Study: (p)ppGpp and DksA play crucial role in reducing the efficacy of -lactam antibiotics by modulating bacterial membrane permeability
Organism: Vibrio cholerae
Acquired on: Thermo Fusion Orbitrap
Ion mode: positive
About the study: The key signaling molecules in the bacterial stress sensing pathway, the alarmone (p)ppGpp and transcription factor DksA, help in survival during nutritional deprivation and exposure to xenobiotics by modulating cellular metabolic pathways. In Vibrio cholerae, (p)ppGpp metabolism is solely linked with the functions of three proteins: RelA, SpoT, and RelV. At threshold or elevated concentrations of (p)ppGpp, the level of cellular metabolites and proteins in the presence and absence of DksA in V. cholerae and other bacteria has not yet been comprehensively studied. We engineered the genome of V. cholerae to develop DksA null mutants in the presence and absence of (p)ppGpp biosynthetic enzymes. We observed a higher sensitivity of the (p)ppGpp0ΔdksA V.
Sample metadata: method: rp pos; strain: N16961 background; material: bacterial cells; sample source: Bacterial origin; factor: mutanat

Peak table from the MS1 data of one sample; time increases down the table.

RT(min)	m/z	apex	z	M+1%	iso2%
13.56	145.0860	3.9e3	-	-	-
13.56	377.2630	2.9e3	-	-	-
13.56	229.1436	2.7e3	-	-	-
13.59	149.0450	4.7e3	-	-	-
13.59	597.6781	3.2e3	-	-	-
13.62	117.1023	4.2e3	-	-	-
13.62	293.2881	2.9e3	-	-	-
13.65	203.1431	5.0e3	-	-	-
13.65	139.1393	4.1e3	-	-	-
13.65	450.1141	2.9e3	-	-	-
13.68	306.2429	4.5e3	-	-	-
13.68	152.9692	4.1e3	-	-	-
13.68	158.1257	4.1e3	-	-	-
13.68	146.9741	3.2e3	-	-	-
13.71	137.0597	5.1e3	-	-	-
13.71	118.0945	3.9e3	-	-	-
13.74	207.2107	3.8e3	-	-	-
13.74	75.0806	2.9e3	-	-	-
13.76	207.1591	4.0e3	-	-	-
13.76	194.1468	3.6e3	-	-	-
13.82	148.9758	2.8e4	-	-	-
13.82	162.9914	2.3e4	-	-	-
13.82	183.1015	8.2e3	-	-	-
13.85	223.1601	4.3e3	-	-	-
